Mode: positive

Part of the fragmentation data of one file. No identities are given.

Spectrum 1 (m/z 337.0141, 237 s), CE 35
big peaks [>30%]: 295.989 297.987 | mid-size peaks [10-30%]: 296.991 | small peaks [<10%]: 295.957 297.956

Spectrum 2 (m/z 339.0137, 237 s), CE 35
big peaks [>30%]: 297.987 | mid-size peaks [10-30%]: 295.989 296.997 298.994 | small peaks [<10%]: 295.960

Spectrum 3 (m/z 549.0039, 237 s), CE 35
big peaks [>30%]: 162.055 177.078 178.062 274.007 276.006 | mid-size peaks [10-30%]: 163.039 179.068 228.986 230.984 256.980 258.978 | small peaks [<10%]: 92.116 178.084 200.976

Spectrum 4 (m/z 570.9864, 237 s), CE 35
big peaks [>30%]: 295.990 297.987 | mid-size peaks [10-30%]: 296.998

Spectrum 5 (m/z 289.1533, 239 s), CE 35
big peaks [>30%]: 58.066 90.977 | mid-size peaks [10-30%]: 220.937

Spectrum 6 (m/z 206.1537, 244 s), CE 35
big peaks [>30%]: 84.960 143.997 | mid-size peaks [10-30%]: 102.971 125.986 | small peaks [<10%]: 120.981 162.007

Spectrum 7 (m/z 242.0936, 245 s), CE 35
big peaks [>30%]: 58.066 | small peaks [<10%]: 242.097

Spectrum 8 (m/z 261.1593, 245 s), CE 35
big peaks [>30%]: 58.066 90.978 174.091

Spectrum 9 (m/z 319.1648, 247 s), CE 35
big peaks [>30%]: 72.082 176.073 | mid-size peaks [10-30%]: 260.095

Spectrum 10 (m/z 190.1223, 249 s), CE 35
big peaks [>30%]: 58.066 128.019 | mid-size peaks [10-30%]: 100.025 110.010 146.031 166.981 | small peaks [<10%]: 68.984 82.014 86.994 105.005 118.035 124.960 151.035 161.096 164.983 164.986

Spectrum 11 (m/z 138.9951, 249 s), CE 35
big peaks [>30%]: 56.966 103.055 | small peaks [<10%]: 104.058 104.064 113.965 138.996

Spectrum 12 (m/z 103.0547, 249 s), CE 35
big peaks [>30%]: 74.097 103.055 | mid-size peaks [10-30%]: 58.067 60.046 61.041 95.050

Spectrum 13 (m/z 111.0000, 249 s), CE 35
big peaks [>30%]: 87.005

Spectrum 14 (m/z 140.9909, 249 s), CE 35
big peaks [>30%]: 103.055 139.031 | mid-size peaks [10-30%]: 56.966 59.061 79.019 88.025 104.059 | small peaks [<10%]: 60.046 95.087 100.026 120.025

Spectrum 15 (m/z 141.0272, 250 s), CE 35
big peaks [>30%]: 59.061 79.019 88.024 103.055 | mid-size peaks [10-30%]: 56.966 60.045 70.013 100.089 101.071 120.024 139.033 141.029 | small peaks [<10%]: 95.087 97.029 100.026

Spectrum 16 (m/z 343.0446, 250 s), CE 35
big peaks [>30%]: 236.083 238.080 | mid-size peaks [10-30%]: 237.087 320.029 | small peaks [<10%]: 236.051 236.061 238.058 239.084 318.032 319.040 321.037 343.046

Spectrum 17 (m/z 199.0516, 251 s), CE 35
big peaks [>30%]: 74.098 125.004 184.028 199.052 | mid-size peaks [10-30%]: 90.978 100.076 106.992 128.952 134.075 149.061 164.086 169.005 176.015 186.028 | small peaks [<10%]: 135.946 158.004

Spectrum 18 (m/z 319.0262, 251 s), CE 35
big peaks [>30%]: 247.957 262.977 264.974 296.012 298.008 | mid-size peaks [10-30%]: 214.066 249.952 265.963 267.966 278.001 280.003 294.000 297.019 | small peaks [<10%]: 236.941 260.965

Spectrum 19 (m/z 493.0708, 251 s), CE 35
big peaks [>30%]: 262.977 296.011 298.009 | mid-size peaks [10-30%]: 90.978 247.958 264.974 278.005 293.999 297.019 | small peaks [<10%]: 288.927

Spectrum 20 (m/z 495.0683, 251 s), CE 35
big peaks [>30%]: 262.977 264.975 296.013 298.009 | mid-size peaks [10-30%]: 247.957 249.955 263.983 266.976 267.967 278.005 280.004

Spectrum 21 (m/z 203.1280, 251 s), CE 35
big peaks [>30%]: 87.046 | mid-size peaks [10-30%]: 167.108

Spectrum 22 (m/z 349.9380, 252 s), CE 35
big peaks [>30%]: 72.082 278.866 280.863 349.939 | small peaks [<10%]: 70.066 92.117

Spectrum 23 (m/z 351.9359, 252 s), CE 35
big peaks [>30%]: 72.082 280.863 282.861 351.937 | mid-size peaks [10-30%]: 278.869 | small peaks [<10%]: 252.871 349.944

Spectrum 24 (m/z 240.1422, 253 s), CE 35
big peaks [>30%]: 72.082 179.079 222.131 240.145 | mid-size peaks [10-30%]: 223.137

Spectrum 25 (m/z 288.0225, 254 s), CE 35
big peaks [>30%]: 90.977 176.071 191.094 | mid-size peaks [10-30%]: 240.995 | small peaks [<10%]: 178.064

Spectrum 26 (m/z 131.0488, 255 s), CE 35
big peaks [>30%]: 72.046 88.076 89.060 89.072 90.978 129.104 131.049 | mid-size peaks [10-30%]: 86.098 112.077 129.054

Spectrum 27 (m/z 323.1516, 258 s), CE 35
big peaks [>30%]: 86.097 160.076 202.086 | mid-size peaks [10-30%]: 161.080

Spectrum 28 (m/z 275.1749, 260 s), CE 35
big peaks [>30%]: 72.082 | mid-size peaks [10-30%]: 174.092 216.105 275.175

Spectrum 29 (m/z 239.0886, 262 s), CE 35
big peaks [>30%]: 98.097 139.031 167.026 169.023 | mid-size peaks [10-30%]: 70.066 141.028 239.089 | small peaks [<10%]: 58.066 59.050 72.082 84.082 89.061 99.101 103.056 133.087 140.036 168.031 185.123 194.099 221.156

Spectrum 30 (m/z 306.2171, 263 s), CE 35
big peaks [>30%]: 236.168 306.218 | small peaks [<10%]: 263.179

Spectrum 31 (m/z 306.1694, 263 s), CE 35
big peaks [>30%]: 126.128 | small peaks [<10%]: 127.132

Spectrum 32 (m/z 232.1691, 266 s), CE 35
big peaks [>30%]: 91.055 232.170 | mid-size peaks [10-30%]: 70.066 105.035 126.128 161.096 217.107 | small peaks [<10%]: 84.082 92.059 101.061 111.045 119.050 155.071 173.081 173.083

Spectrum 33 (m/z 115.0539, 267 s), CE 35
big peaks [>30%]: 71.030 72.082 74.097 80.035 115.054 | mid-size peaks [10-30%]: 69.071 70.067 72.029 96.082 98.098 113.073 113.108

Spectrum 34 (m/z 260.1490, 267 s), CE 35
big peaks [>30%]: 72.082 90.977 | mid-size peaks [10-30%]: 160.078 | small peaks [<10%]: 202.089 236.049

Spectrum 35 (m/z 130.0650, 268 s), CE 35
big peaks [>30%]: 130.065

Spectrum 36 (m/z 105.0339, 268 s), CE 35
big peaks [>30%]: 105.034 | mid-size peaks [10-30%]: 64.017 77.040 95.051 103.133

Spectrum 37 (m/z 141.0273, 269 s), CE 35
big peaks [>30%]: 79.018 103.055 139.031 141.028 | mid-size peaks [10-30%]: 56.966 88.024 104.059 120.024 | small peaks [<10%]: 59.062 95.051 95.087

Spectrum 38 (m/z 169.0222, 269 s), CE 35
big peaks [>30%]: 84.960 131.073 139.031 141.028 | mid-size peaks [10-30%]: 103.056 128.019 132.076 167.026 167.045 169.023 | small peaks [<10%]: 102.972 130.067 140.036

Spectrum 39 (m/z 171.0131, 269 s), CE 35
big peaks [>30%]: 72.045 89.072 | mid-size peaks [10-30%]: 83.086 88.953 105.034 128.020 148.977 | small peaks [<10%]: 55.056 97.009 109.102 125.098 130.009 130.019 148.020 153.093

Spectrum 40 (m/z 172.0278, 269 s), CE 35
big peaks [>30%]: 72.045 89.072 105.034 172.029 | mid-size peaks [10-30%]: 77.040 83.087 88.954 95.051 | small peaks [<10%]: 106.038 148.978

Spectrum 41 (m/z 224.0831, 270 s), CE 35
big peaks [>30%]: 131.072 166.040 | mid-size peaks [10-30%]: 167.024 184.051 208.087 | small peaks [<10%]: 139.030

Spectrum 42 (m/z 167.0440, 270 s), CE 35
big peaks [>30%]: 84.960 | mid-size peaks [10-30%]: 102.972 131.073 | small peaks [<10%]: 89.061 125.988 128.021 139.032 143.999 167.048

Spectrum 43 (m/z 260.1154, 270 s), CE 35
big peaks [>30%]: 171.025 172.028 258.113 | mid-size peaks [10-30%]: 173.030 | small peaks [<10%]: 85.077 86.080

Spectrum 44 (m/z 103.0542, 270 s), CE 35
big peaks [>30%]: 74.097 103.055 | mid-size peaks [10-30%]: 58.066 60.046 95.050 | small peaks [<10%]: 61.041 64.017

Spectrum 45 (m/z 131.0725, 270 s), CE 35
big peaks [>30%]: 131.073 | small peaks [<10%]: 72.046 87.005 88.077 90.978 129.104

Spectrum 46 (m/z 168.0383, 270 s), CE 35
big peaks [>30%]: 84.960 131.073 166.042 168.039 | mid-size peaks [10-30%]: 102.971 | small peaks [<10%]: 89.061 103.056 125.988 128.020 130.067 132.076 139.033 141.028 143.998

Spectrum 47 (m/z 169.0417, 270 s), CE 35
big peaks [>30%]: 84.960 131.073 141.028 | mid-size peaks [10-30%]: 102.971 103.055 128.020 132.076 139.031 167.026 167.045 169.042 | small peaks [<10%]: 130.067 140.036

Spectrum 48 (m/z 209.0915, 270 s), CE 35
big peaks [>30%]: 84.960 166.042 | mid-size peaks [10-30%]: 102.971 125.986 131.073 143.997 168.039 | small peaks [<10%]: 162.007 167.045 209.092

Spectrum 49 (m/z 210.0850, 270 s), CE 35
big peaks [>30%]: 84.960 166.042 168.039 208.089 210.086 | mid-size peaks [10-30%]: 125.986 131.073 143.997 167.045 | small peaks [<10%]: 88.954 102.972 132.078 169.045

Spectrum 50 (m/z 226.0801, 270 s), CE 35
big peaks [>30%]: 131.073 166.042 | mid-size peaks [10-30%]: 167.026 167.045 168.039 184.052 208.089 | small peaks [<10%]: 90.977 113.964 139.031 147.068 169.023 186.050 210.086

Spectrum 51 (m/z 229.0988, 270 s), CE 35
big peaks [>30%]: 131.073 168.039 | mid-size peaks [10-30%]: 132.076 141.028 167.045 169.023 169.025 169.042 169.044 186.049 210.086 229.100 | small peaks [<10%]: 130.067 166.044 168.019 186.052 211.092 227.103 227.106

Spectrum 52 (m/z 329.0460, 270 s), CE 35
big peaks [>30%]: 224.083 304.016 | mid-size peaks [10-30%]: 131.073 166.042 226.080 306.036 308.029 | small peaks [<10%]: 84.082 98.985 121.968 139.031 167.028 168.039 206.073 224.063 225.087 270.982 272.980 286.005 305.019 307.035 329.050

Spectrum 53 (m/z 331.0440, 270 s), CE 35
big peaks [>30%]: 224.083 226.080 306.019 308.031 | mid-size peaks [10-30%]: 131.073 166.042 168.039 225.087 304.016 | small peaks [<10%]: 84.081 98.985 139.033 167.045 224.063 227.088 270.986 272.979 305.019 306.040 309.033 310.027 331.046

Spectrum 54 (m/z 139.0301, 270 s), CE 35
big peaks [>30%]: 103.055 139.031 | mid-size peaks [10-30%]: 56.966 | small peaks [<10%]: 104.059

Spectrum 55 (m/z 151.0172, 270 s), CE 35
big peaks [>30%]: 100.025 128.019 146.030 151.018 | mid-size peaks [10-30%]: 82.014 86.994 89.060 105.004 110.009 118.035 129.022 | small peaks [<10%]: 68.983 101.027 102.023 123.015 130.017 147.033

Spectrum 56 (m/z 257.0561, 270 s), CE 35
big peaks [>30%]: 171.025 | small peaks [<10%]: 85.077 172.028

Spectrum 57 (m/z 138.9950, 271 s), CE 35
big peaks [>30%]: 103.055 | small peaks [<10%]: 56.966 95.050 104.059 138.995

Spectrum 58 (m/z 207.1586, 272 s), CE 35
big peaks [>30%]: 84.960 | mid-size peaks [10-30%]: 102.971 125.986 143.997 | small peaks [<10%]: 120.981 162.007

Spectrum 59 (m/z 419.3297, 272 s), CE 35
big peaks [>30%]: 100.113 142.124 210.150 210.152 227.179 343.312 419.331 | mid-size peaks [10-30%]: 83.087 92.118 159.151 182.156 209.168 213.180 276.731 | small peaks [<10%]: 90.978

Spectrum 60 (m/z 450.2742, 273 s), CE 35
big peaks [>30%]: 84.082 308.133 310.150 379.210 450.277
